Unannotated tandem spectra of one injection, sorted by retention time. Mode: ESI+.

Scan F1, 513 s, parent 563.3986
```
101.0618,3%
124.0516,7%
165.0911,14%
207.1012,24%
207.1374,100%
208.1043,3%
208.1402,9%
249.1461,14%
251.1285,27%
267.1590,16%
309.2819,27%
310.2850,4%
337.2374,3%
445.3163,6%
489.3448,3%
533.3672,4%
561.3836,5%
563.3967,7%
```

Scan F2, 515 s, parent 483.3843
```
481.2858,4%
481.3596,84%
483.3851,100%
```

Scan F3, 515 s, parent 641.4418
```
85.1035,1%
117.0935,3%
125.0012,1%
175.1360,2%
186.1256,1%
233.1771,1%
297.2780,1%
331.2148,1%
371.2448,1%
389.2500,2%
447.3030,1%
505.3380,2%
563.3917,1%
621.4214,2%
638.4069,1%
639.4025,2%
639.4617,2%
641.4422,100%
```

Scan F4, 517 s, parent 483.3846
```
125.0987,4%
189.1140,4%
481.3596,42%
483.3857,100%
```

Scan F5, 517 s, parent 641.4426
```
117.0933,2%
133.0863,1%
139.1132,1%
157.1052,1%
175.1363,2%
303.1450,1%
389.2555,2%
447.2910,3%
505.3392,2%
506.3449,2%
563.3777,1%
621.4384,1%
637.9072,1%
638.3645,1%
638.4274,2%
639.4252,2%
639.4508,2%
641.4426,100%
```

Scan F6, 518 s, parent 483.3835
```
107.0856,4%
125.0975,4%
481.3643,41%
483.3853,100%
```

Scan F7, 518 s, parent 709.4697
```
175.1361,3%
184.0754,3%
279.0663,3%
313.2350,3%
323.0902,8%
337.1117,4%
357.2650,9%
365.1394,67%
366.1470,16%
367.1446,4%
401.2929,14%
437.2323,3%
445.3204,4%
463.2512,3%
706.3911,6%
707.4282,7%
707.4983,11%
709.4705,100%
```

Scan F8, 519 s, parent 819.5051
```
85.1042,1%
99.1177,1%
133.0870,2%
141.1668,2%
177.1133,1%
184.0737,4%
185.1931,1%
229.2202,1%
265.1711,1%
337.1090,2%
365.1414,1%
481.3693,1%
503.2995,1%
815.5887,1%
816.4993,1%
816.5911,1%
817.5682,4%
819.5057,100%
```

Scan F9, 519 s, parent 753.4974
```
133.0879,2%
279.0636,2%
313.2374,1%
323.0880,8%
339.2528,2%
357.2611,2%
367.1157,4%
401.2932,10%
402.2964,2%
419.2148,1%
421.3642,1%
422.3650,2%
437.2240,1%
445.3167,5%
446.3183,2%
751.4661,2%
751.5309,5%
753.4976,100%
```

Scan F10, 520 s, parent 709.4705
```
184.0740,5%
279.0635,3%
323.0902,7%
337.1098,2%
339.2577,2%
357.2652,13%
365.1388,66%
366.1418,14%
367.1440,2%
401.2886,8%
402.2909,3%
419.2175,2%
445.3178,3%
481.2576,2%
706.3976,2%
707.4064,6%
707.4920,7%
709.4717,100%
```

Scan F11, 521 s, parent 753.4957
```
97.1047,1%
239.1543,2%
279.0643,2%
323.0898,7%
337.1113,1%
357.2659,4%
358.2684,2%
367.1147,3%
401.2896,10%
402.2939,2%
445.3185,5%
446.3202,2%
463.2484,2%
481.2622,2%
750.5416,2%
751.4300,1%
751.5264,5%
753.4972,100%
```

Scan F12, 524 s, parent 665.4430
```
117.0929,2%
133.0889,2%
235.0359,3%
279.0630,6%
295.2240,3%
313.2402,5%
323.0912,3%
337.1034,4%
340.2720,2%
357.2654,16%
358.2703,5%
393.1995,2%
401.2917,6%
437.2338,4%
662.4753,3%
663.4097,6%
663.4695,14%
665.4427,100%
```

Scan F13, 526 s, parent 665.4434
```
136.0634,4%
146.9832,3%
279.0660,5%
295.2295,3%
313.2366,4%
323.0854,3%
337.1075,3%
357.2625,16%
358.2657,4%
393.2092,3%
401.2881,4%
437.2354,3%
662.4363,4%
663.3019,4%
663.4067,4%
663.4631,14%
663.8184,3%
665.4422,100%
```

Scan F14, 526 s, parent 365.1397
```
93.0724,7%
95.0878,4%
105.0367,4%
105.0706,5%
107.0865,4%
109.1048,4%
121.1050,3%
131.0884,3%
133.1026,9%
144.0956,3%
145.1029,18%
147.1176,7%
149.0266,6%
159.1187,11%
161.1353,6%
173.1310,3%
243.0998,4%
365.1398,100%
```

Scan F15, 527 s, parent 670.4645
```
117.0912,3%
175.1354,2%
227.1306,1%
233.1772,2%
331.2133,1%
357.2647,1%
371.2421,2%
389.2517,2%
447.2973,4%
505.3394,2%
563.3876,2%
667.4566,5%
667.5181,13%
667.9360,1%
668.4568,2%
668.5193,4%
670.4642,100%
```

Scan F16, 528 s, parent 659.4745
```
115.0757,10%
117.0924,75%
136.0637,11%
157.1238,13%
175.1355,47%
233.1778,23%
255.1581,13%
331.2164,13%
389.2560,37%
390.2593,11%
447.2981,28%
505.3395,20%
563.3827,29%
564.3845,11%
621.4162,16%
657.2509,11%
657.4572,22%
659.4746,100%
```

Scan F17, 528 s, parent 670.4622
```
115.0794,1%
117.0936,3%
175.1347,3%
186.1235,1%
233.1741,1%
313.2014,1%
331.2113,1%
389.2486,2%
447.2964,1%
505.3407,1%
563.3854,2%
621.4210,2%
667.3864,1%
667.4480,2%
667.5223,5%
668.4508,1%
668.5208,3%
670.4650,100%
```

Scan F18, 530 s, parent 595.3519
```
149.0624,1%
311.2983,2%
359.0315,4%
360.0354,2%
429.0913,1%
465.2138,2%
466.2155,1%
483.2298,1%
539.2897,8%
540.2963,3%
592.4112,2%
593.3726,11%
595.3523,100%
```

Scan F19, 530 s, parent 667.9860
```
117.0922,16%
175.1378,10%
233.1791,6%
279.0589,7%
313.2394,8%
331.2084,5%
337.1094,7%
357.2637,14%
389.2543,9%
401.2918,6%
437.2296,5%
447.3018,8%
505.3380,9%
563.3793,7%
621.4230,5%
664.4727,7%
665.4462,100%
666.4480,44%
```

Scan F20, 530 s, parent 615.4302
```
87.0459,100%
117.0931,23%
124.9999,20%
133.0894,25%
163.1515,16%
317.1707,26%
319.1900,14%
337.1067,17%
341.1945,18%
359.0357,30%
411.1391,14%
425.3488,14%
533.3339,16%
612.3261,14%
612.4208,40%
612.9158,25%
613.2156,27%
613.4235,54%
```

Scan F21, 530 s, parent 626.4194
```
477.0022,2%
477.9951,2%
478.9975,2%
541.0142,8%
559.0228,4%
622.0352,5%
622.9370,2%
623.0388,100%
624.0407,25%
626.4200,11%
```

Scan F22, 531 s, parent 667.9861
```
99.0833,7%
117.0935,13%
157.1032,6%
175.1350,7%
233.1778,8%
278.9935,8%
279.0635,9%
313.2355,17%
357.2645,26%
389.2522,15%
393.2067,9%
407.2111,7%
437.2344,6%
447.2911,10%
505.3374,7%
563.3885,6%
665.4441,100%
666.4465,41%
```

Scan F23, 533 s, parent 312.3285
```
72.0837,2%
88.0773,17%
95.0498,2%
105.0353,32%
149.0613,100%
150.0647,5%
242.2826,3%
310.3155,4%
312.3288,88%
```

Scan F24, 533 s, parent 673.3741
```
337.1084,4%
365.1400,7%
407.2068,10%
408.2134,3%
669.4632,4%
669.9598,23%
670.4619,100%
670.8549,2%
670.9652,67%
671.4661,32%
673.3744,20%
```

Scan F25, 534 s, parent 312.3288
```
88.0783,16%
89.0816,3%
105.0357,34%
149.0245,3%
149.0610,100%
150.0652,4%
310.3170,3%
312.3288,78%
```

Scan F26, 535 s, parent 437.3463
```
95.0869,3%
109.1024,2%
121.1018,2%
149.0977,4%
149.1375,2%
163.1146,3%
173.1337,3%
177.1296,3%
177.1662,4%
189.1662,2%
205.1627,3%
215.1808,2%
233.1897,5%
235.1716,5%
287.2403,7%
419.3342,4%
423.3718,3%
437.3450,100%
```

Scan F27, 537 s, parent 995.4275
```
89.0614,1%
133.0869,4%
145.0692,1%
147.0467,3%
177.1160,1%
191.0756,2%
359.0331,2%
360.0322,4%
361.0299,3%
362.0282,1%
429.0904,3%
430.0921,6%
431.0920,8%
432.1003,2%
433.0958,1%
992.4745,1%
993.7012,1%
995.4268,100%
```

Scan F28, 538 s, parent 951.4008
```
89.0625,1%
133.0865,2%
147.0489,3%
177.1142,1%
191.0759,2%
337.1094,1%
359.0312,3%
360.0309,3%
361.0299,3%
429.0916,4%
430.0541,1%
430.0931,6%
431.0910,7%
432.0912,2%
947.4496,1%
948.4435,2%
949.4456,1%
951.4002,100%
```

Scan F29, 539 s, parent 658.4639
```
99.0818,3%
115.0766,12%
136.0632,4%
173.0836,3%
311.1864,4%
445.2886,3%
447.2963,3%
632.4387,6%
632.9282,6%
655.2310,16%
655.4399,100%
655.9403,67%
656.2299,11%
656.4441,30%
656.9485,7%
```

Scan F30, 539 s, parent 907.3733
```
133.0880,1%
147.0489,4%
148.0531,1%
189.0923,1%
191.0739,1%
195.0520,1%
235.1022,1%
359.0303,3%
360.0310,3%
361.0282,3%
362.0299,1%
429.0916,3%
430.0931,5%
431.0910,6%
432.0909,2%
903.4237,1%
904.4121,1%
907.3726,100%
```

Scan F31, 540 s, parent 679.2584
```
108.0877,3%
117.0920,4%
175.1361,4%
337.1078,50%
338.1096,9%
365.1390,100%
366.1414,26%
367.1455,3%
```

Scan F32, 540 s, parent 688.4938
```
99.0826,20%
108.0871,19%
117.0922,100%
157.1194,24%
175.1349,74%
186.1254,18%
233.1732,34%
313.1998,45%
331.2150,26%
371.2438,23%
389.2522,68%
390.2581,19%
447.2946,75%
505.3344,51%
563.3771,54%
564.3815,19%
621.4228,55%
679.4745,32%
```

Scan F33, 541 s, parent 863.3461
```
133.0879,1%
145.0699,1%
147.0493,4%
148.0526,1%
149.0469,1%
189.0958,1%
191.0752,1%
195.0526,1%
359.0302,3%
360.0323,3%
361.0289,3%
429.0897,2%
430.0946,4%
431.0909,6%
432.0919,2%
433.0881,1%
860.3965,1%
863.3454,100%
```

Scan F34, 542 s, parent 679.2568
```
87.0456,2%
99.0813,2%
108.0862,3%
115.0771,2%
117.0918,6%
175.1345,4%
337.1077,43%
338.1104,8%
365.1385,100%
366.1423,21%
367.1448,3%
```

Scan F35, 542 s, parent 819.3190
```
145.0699,1%
147.0495,3%
148.0509,1%
149.0451,1%
184.0753,1%
189.0948,1%
191.0750,1%
195.0534,1%
357.0757,1%
359.0323,2%
360.0295,2%
361.0303,3%
362.0287,1%
429.0884,1%
430.0949,2%
431.0897,4%
432.0922,2%
819.3198,100%
```

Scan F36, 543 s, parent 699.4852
```
99.0829,1%
117.0923,4%
157.1034,2%
157.1239,1%
175.1333,2%
184.0751,3%
186.1265,1%
233.1768,1%
313.1972,1%
331.2101,1%
389.2543,2%
447.2988,3%
505.3428,2%
563.3799,1%
621.4217,1%
679.4655,2%
680.4720,1%
699.4849,100%
```

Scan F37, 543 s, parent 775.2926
```
145.0696,1%
147.0492,1%
189.0972,1%
195.0518,1%
359.0293,1%
360.0338,1%
361.0272,1%
430.0960,1%
431.0902,2%
775.2924,100%
```

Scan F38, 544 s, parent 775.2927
```
145.0674,1%
147.0487,1%
184.0750,1%
189.0960,1%
337.1098,1%
359.0311,1%
360.0323,1%
361.0284,2%
430.0956,1%
431.0911,1%
432.0946,1%
775.2922,100%
```

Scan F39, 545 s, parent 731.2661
```
145.0703,1%
184.0736,1%
359.0287,1%
361.0297,1%
431.0897,1%
731.2656,100%
```

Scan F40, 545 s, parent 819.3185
```
89.0608,1%
133.0882,1%
145.0683,2%
147.0468,2%
184.0722,2%
337.1053,2%
359.0307,3%
360.0337,2%
361.0255,3%
365.1368,1%
429.0894,2%
430.0906,2%
431.0908,6%
432.0933,1%
816.5321,1%
817.5291,1%
817.5742,1%
819.3195,100%
```

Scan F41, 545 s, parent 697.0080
```
115.0759,72%
117.0923,63%
157.1046,38%
233.1787,61%
313.1967,39%
331.2118,46%
337.1076,36%
389.2526,66%
447.2952,63%
505.3409,76%
621.4234,38%
679.4547,34%
680.4827,37%
693.4612,100%
693.7921,71%
694.2940,69%
694.4640,78%
695.4658,47%
```

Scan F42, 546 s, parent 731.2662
```
147.0491,1%
184.0768,1%
361.0312,1%
431.0933,1%
728.5084,1%
729.0028,1%
729.4741,1%
731.2659,100%
```

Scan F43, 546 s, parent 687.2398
```
115.0764,4%
117.0920,1%
157.1246,1%
173.1186,1%
185.1183,1%
311.1840,1%
387.2410,1%
389.2543,1%
431.0894,1%
445.2778,1%
447.2964,2%
503.3227,1%
505.3390,1%
563.3839,1%
684.4559,1%
684.9608,1%
685.4835,1%
687.2390,100%
```

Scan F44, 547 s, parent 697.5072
```
115.0763,49%
117.0927,54%
175.1362,35%
186.1269,31%
227.1319,53%
337.1100,50%
387.2334,44%
389.2567,51%
447.2947,69%
621.4149,51%
679.4677,31%
694.2887,100%
694.4802,43%
694.7987,42%
695.4612,47%
695.5104,44%
695.5519,38%
697.4980,31%
```

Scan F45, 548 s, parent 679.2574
```
337.0645,2%
337.1072,48%
338.1118,9%
365.1387,100%
366.1423,24%
367.1459,3%
677.4500,5%
```

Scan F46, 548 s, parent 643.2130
```
125.0977,5%
171.1044,3%
189.1142,4%
207.1027,2%
227.1316,4%
291.1914,2%
313.2740,2%
337.1056,2%
369.2328,4%
387.2394,4%
455.3806,3%
483.3730,1%
484.3772,2%
625.4728,3%
640.4029,3%
640.9183,3%
641.4731,4%
643.2125,100%
```

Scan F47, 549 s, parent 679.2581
```
337.1073,48%
338.1099,9%
365.1391,100%
366.1424,24%
367.1443,3%
677.4486,3%
```

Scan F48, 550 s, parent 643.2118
```
135.1188,3%
189.1164,3%
193.0695,3%
227.1289,6%
291.1972,3%
313.2766,4%
337.1071,4%
387.2373,3%
455.3799,5%
625.4821,3%
640.4182,10%
640.9177,6%
641.4078,3%
641.4655,6%
643.2115,100%
```

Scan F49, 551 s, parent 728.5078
```
117.0921,4%
157.1029,2%
175.1352,4%
184.0736,1%
186.1240,2%
233.1748,3%
389.2537,3%
447.2932,3%
505.3419,2%
621.4299,2%
724.9789,6%
725.4974,18%
725.8422,15%
725.9813,3%
726.1729,11%
726.5115,6%
726.8431,3%
728.5046,100%
```

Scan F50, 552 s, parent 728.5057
```
117.0921,4%
157.1079,1%
175.1338,2%
186.1257,2%
389.2558,3%
447.2956,3%
505.3425,3%
563.3855,2%
621.4258,2%
679.4671,2%
724.9722,4%
725.5061,8%
725.8413,9%
725.9896,1%
726.1766,8%
726.5085,4%
726.8429,2%
728.5054,100%
```

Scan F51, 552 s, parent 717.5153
```
99.0814,27%
115.0766,20%
117.0923,85%
157.1050,23%
157.1239,34%
175.1347,75%
186.1267,35%
233.1758,35%
313.2000,23%
331.2130,30%
371.2458,22%
389.2561,70%
447.2962,100%
448.2977,23%
505.3373,60%
563.3809,58%
621.4236,61%
679.4666,47%
```

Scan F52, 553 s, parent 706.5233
```
87.0450,9%
99.0820,8%
108.0875,20%
115.0762,12%
117.0929,27%
137.1077,6%
157.1232,12%
175.1339,22%
184.0744,22%
233.1747,5%
337.1128,5%
365.1395,100%
366.1433,25%
367.1466,5%
702.9630,11%
703.4639,12%
703.5323,3%
703.9645,3%
```

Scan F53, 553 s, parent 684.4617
```
87.0458,3%
115.0771,2%
295.0101,3%
337.1093,8%
338.1086,7%
339.1084,3%
341.1970,2%
365.1366,9%
366.1427,14%
367.1423,8%
505.3462,2%
661.4587,5%
661.9584,3%
680.9513,12%
681.4501,11%
681.9528,4%
682.4821,3%
684.4608,100%
```

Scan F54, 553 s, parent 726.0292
```
117.0921,40%
175.1329,46%
186.1257,30%
233.1758,24%
331.2112,16%
389.2533,39%
447.2976,48%
505.3427,35%
563.3817,34%
564.3847,16%
621.4278,16%
622.4277,20%
679.4709,23%
680.4748,16%
723.3980,36%
723.4843,44%
724.4034,24%
724.4760,100%
```

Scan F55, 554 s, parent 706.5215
```
87.0455,9%
99.0806,10%
108.0882,19%
115.0763,13%
117.0926,20%
137.1084,9%
157.1236,11%
166.1298,7%
175.1348,22%
184.0748,18%
233.1768,9%
291.2186,4%
309.2282,3%
365.1392,100%
366.1425,17%
367.2736,5%
702.9606,8%
703.4709,7%
```

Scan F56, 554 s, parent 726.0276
```
115.0772,38%
117.0927,100%
157.1054,26%
157.1231,40%
175.1332,71%
186.1248,33%
215.1477,27%
233.1757,57%
313.1963,33%
389.2516,54%
447.2990,90%
505.3356,68%
563.3803,74%
621.4243,59%
679.4625,32%
723.3987,36%
723.4856,56%
724.4774,99%
```

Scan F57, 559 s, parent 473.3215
```
106.0507,4%
249.0677,18%
250.0680,3%
305.1331,69%
306.1364,16%
337.1056,11%
361.1358,3%
361.1961,100%
362.1988,22%
417.2604,26%
418.2570,10%
471.3327,3%
473.3270,6%
```

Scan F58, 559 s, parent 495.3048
```
494.5707,35%
495.2130,5%
495.3032,100%
495.4106,5%
495.5842,7%
```

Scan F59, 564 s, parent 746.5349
```
99.0812,19%
115.0758,29%
117.0921,100%
157.1062,19%
157.1230,39%
175.1340,61%
186.1254,22%
233.1757,40%
313.2017,22%
389.2545,70%
447.2966,72%
448.2979,22%
505.3393,63%
563.3779,51%
621.4241,53%
622.4292,19%
679.4626,42%
737.5099,28%
```

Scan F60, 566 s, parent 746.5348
```
99.0822,25%
115.0769,47%
117.0918,100%
157.1045,33%
157.1228,27%
175.1344,86%
186.1252,37%
233.1755,47%
313.1999,23%
331.2115,33%
389.2541,96%
447.2977,98%
448.2981,24%
505.3383,81%
563.3806,69%
621.4229,62%
679.4669,49%
737.5067,30%
```

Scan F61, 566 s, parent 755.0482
```
117.0923,95%
157.1037,47%
157.1221,25%
175.1344,85%
186.1259,72%
233.1779,35%
273.1889,27%
313.2040,26%
389.2522,62%
447.2967,88%
505.3397,93%
506.3452,27%
561.3629,25%
563.3811,100%
564.3828,27%
621.4233,63%
679.4642,61%
737.5059,47%
```

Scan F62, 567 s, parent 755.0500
```
99.0818,26%
115.0763,39%
117.0917,94%
157.1058,57%
157.1226,36%
175.1339,87%
186.1249,66%
233.1745,56%
331.2144,29%
389.2531,99%
447.2968,100%
505.3387,77%
563.3806,82%
564.3841,34%
621.4232,76%
622.4242,35%
679.4650,57%
737.5054,51%
```

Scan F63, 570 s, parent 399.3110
```
115.9657,11%
133.9749,5%
163.0771,4%
397.2900,5%
399.3116,100%
```

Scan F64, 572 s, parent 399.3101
```
115.9642,15%
117.9610,4%
133.9764,7%
147.1176,4%
397.3820,4%
399.3115,100%
```

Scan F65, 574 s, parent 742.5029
```
87.0461,2%
115.0754,3%
117.0923,2%
175.1335,4%
200.1256,2%
233.1749,2%
337.1054,2%
417.2494,2%
447.3058,2%
505.3400,3%
563.3832,2%
621.4141,3%
622.4238,2%
679.4728,2%
680.4650,2%
719.4988,3%
737.5161,3%
742.5027,100%
```

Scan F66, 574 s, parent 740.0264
```
87.0455,89%
115.0751,100%
117.0920,67%
157.1234,58%
175.1346,72%
186.1279,45%
200.1233,59%
337.1133,51%
341.1948,63%
409.2671,45%
447.2941,57%
475.2928,54%
505.3423,52%
679.4631,46%
719.4942,50%
720.0034,65%
737.5074,92%
738.4757,45%
```

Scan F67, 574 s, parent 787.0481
```
117.0912,3%
157.1049,2%
175.1332,4%
184.0745,7%
186.1254,2%
331.2089,2%
337.1088,3%
389.2538,5%
445.2352,2%
447.2954,4%
503.3223,2%
505.3375,3%
563.3827,4%
621.4189,4%
679.4680,2%
737.5074,3%
785.5356,3%
787.0491,100%
```

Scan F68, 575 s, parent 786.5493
```
99.0820,1%
117.0924,4%
157.1048,2%
157.1218,2%
175.1347,2%
184.0750,2%
186.1248,3%
233.1756,2%
337.1021,1%
371.2429,1%
389.2528,3%
447.2956,5%
505.3376,5%
563.3818,3%
621.4172,3%
679.4666,3%
737.5031,2%
786.5470,100%
```

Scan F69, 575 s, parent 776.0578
```
99.0811,19%
115.0764,30%
117.0924,100%
157.1208,23%
175.1342,59%
233.1756,25%
313.1992,19%
331.2118,29%
389.2540,56%
447.2936,58%
448.2959,17%
505.3360,54%
506.3394,17%
563.3803,54%
564.3849,17%
621.4249,40%
679.4660,29%
737.5126,28%
```

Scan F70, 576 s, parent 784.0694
```
115.0774,36%
117.0922,91%
157.1033,33%
157.1227,39%
175.1332,77%
184.0755,35%
233.1756,54%
337.1059,24%
389.2539,73%
447.2943,100%
448.2996,27%
505.3392,95%
506.3385,29%
563.3799,73%
564.3853,25%
621.4228,78%
679.4684,66%
737.5038,48%
```

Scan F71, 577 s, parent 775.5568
```
99.0823,24%
115.0763,21%
117.0919,100%
157.1076,24%
157.1216,27%
175.1341,65%
186.1267,31%
233.1750,48%
313.2009,21%
331.2124,22%
389.2536,69%
447.2932,73%
505.3380,65%
563.3798,62%
621.4205,52%
679.4701,41%
680.4716,18%
737.5070,34%
```

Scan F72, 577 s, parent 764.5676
```
79.0665,10%
87.0469,62%
99.0819,31%
101.0964,13%
108.0872,90%
115.0771,38%
117.0917,99%
137.1079,42%
157.1229,67%
166.1285,20%
175.1342,100%
184.0738,19%
233.1770,43%
251.1907,10%
291.2137,14%
309.2273,10%
367.2731,16%
425.3082,13%
```

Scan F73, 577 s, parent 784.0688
```
115.0772,28%
117.0921,100%
157.1044,44%
157.1232,40%
175.1327,53%
186.1256,50%
233.1770,49%
313.2011,26%
389.2551,80%
447.2950,82%
505.3389,93%
563.3808,71%
564.3828,27%
621.4239,62%
679.4671,54%
680.4661,25%
737.5082,45%
738.5162,28%
```

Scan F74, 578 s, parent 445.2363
```
179.0694,4%
315.1026,4%
333.1035,5%
389.1757,9%
443.3366,100%
445.2351,35%
```

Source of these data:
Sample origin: Homo sapiens
Instrument: maXis
Preparation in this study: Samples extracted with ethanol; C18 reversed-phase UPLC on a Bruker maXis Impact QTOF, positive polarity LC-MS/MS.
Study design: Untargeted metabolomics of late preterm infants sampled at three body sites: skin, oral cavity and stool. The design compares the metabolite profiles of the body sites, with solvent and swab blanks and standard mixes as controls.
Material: feces
Method: C18 RP-UPLC maXis Impact positive mode
Clinical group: healthy late preterm infant
